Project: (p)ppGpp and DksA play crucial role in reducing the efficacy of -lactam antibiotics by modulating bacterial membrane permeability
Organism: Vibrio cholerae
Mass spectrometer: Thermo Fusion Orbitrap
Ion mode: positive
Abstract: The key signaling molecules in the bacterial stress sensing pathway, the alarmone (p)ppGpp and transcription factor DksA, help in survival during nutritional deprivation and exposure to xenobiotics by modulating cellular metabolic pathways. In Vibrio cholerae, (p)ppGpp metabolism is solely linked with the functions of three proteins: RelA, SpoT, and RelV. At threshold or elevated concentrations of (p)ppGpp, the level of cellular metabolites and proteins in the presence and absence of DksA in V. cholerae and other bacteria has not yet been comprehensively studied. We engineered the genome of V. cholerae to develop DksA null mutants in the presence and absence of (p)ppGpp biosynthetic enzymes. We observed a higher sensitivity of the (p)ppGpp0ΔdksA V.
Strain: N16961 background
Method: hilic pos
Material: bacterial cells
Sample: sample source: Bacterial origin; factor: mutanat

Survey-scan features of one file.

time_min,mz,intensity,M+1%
19.32,155.974,1.6e4,-
19.32,132.066,7.9e3,-
19.32,127.123,5.3e3,-
19.32,424.697,4.6e3,-
19.35,603.928,1.1e4,-
19.35,561.917,9.0e3,-
19.35,272.222,7.3e3,-
19.35,318.843,7.1e3,-
19.35,87.044,6.2e3,-
19.35,174.112,4.5e3,-
19.38,295.227,6.5e3,-
19.38,426.694,5.3e3,-
19.38,340.686,4.8e3,-
19.41,299.258,1.7e4,-
19.41,375.079,1.3e4,-
19.41,195.123,8.8e3,-
19.41,440.268,7.5e3,-
19.41,221.138,5.9e3,-
19.41,281.247,4.6e3,-
19.44,373.121,1.3e4,-
19.44,460.294,7.9e3,-
19.44,416.268,4.3e3,-
19.47,403.111,3.5e4,-
19.47,194.118,3.4e4,-
19.47,389.095,3.0e4,-
19.47,387.137,1.2e4,-
19.47,463.028,1.1e4,-
19.50,226.180,1.2e4,-
19.50,166.086,1.2e4,-
19.50,248.782,4.3e3,-
19.53,332.162,3.6e4,17
19.53,169.037,5.4e3,-
19.53,274.246,4.2e3,-
19.56,818.359,2.2e4,-
19.56,660.489,2.1e4,-
19.56,616.463,2.1e4,-
19.56,704.516,1.5e4,-
19.56,194.154,1.2e4,-
19.56,490.265,1.2e4,-
19.56,542.426,1.0e4,-
19.56,314.269,9.2e3,-
19.56,212.165,8.4e3,-
19.56,332.280,7.7e3,-
19.56,331.002,7.3e3,-
19.59,484.254,5.9e4,26
19.59,702.536,5.5e4,39
19.59,644.494,5.2e4,35
19.59,746.562,3.4e4,45
19.59,688.521,3.4e4,40
19.59,672.526,3.4e4,43
19.59,678.479,2.5e4,-
19.59,528.411,2.3e4,-
19.59,572.437,2.3e4,-
19.59,327.008,2.2e4,-
19.59,732.547,2.2e4,-
19.59,790.589,2.1e4,-
19.59,440.358,2.0e4,-
19.59,484.384,2.0e4,-
19.59,620.437,2.0e4,-
19.59,228.196,1.9e4,-
19.59,576.411,1.9e4,-
19.59,238.180,1.8e4,-
19.59,329.005,1.7e4,-
19.59,722.505,1.7e4,-
19.59,760.578,1.6e4,-
19.59,532.385,1.6e4,-
19.59,396.332,1.6e4,-
19.59,278.175,1.5e4,-
19.59,766.531,1.3e4,-
19.59,267.172,1.2e4,-
19.59,330.264,1.2e4,-
19.59,403.233,1.2e4,-
19.59,776.573,1.2e4,-
19.59,635.413,1.2e4,-
19.59,288.253,1.2e4,-
19.59,533.344,1.1e4,-
19.59,498.400,1.1e4,-
19.59,310.201,8.9e3,-
19.59,621.396,7.8e3,-
19.59,505.184,7.5e3,-
19.59,176.093,7.4e3,-
19.59,368.220,7.3e3,-
19.59,665.423,6.7e3,-
19.59,173.082,4.8e3,-
19.62,424.363,5.8e4,26
19.62,394.353,5.5e4,32
19.62,628.500,5.0e4,33
19.62,432.238,4.3e4,36
19.62,473.265,4.1e4,-
19.62,546.400,3.8e4,-
19.62,502.374,3.7e4,-
19.62,590.426,3.5e4,34
19.62,380.337,3.5e4,-
19.62,634.453,3.1e4,-
19.62,169.134,3.1e4,-
19.62,371.327,3.1e4,-
19.62,415.212,2.3e4,30
19.62,346.277,2.3e4,-
19.62,716.552,2.2e4,37
19.62,458.348,1.9e4,-
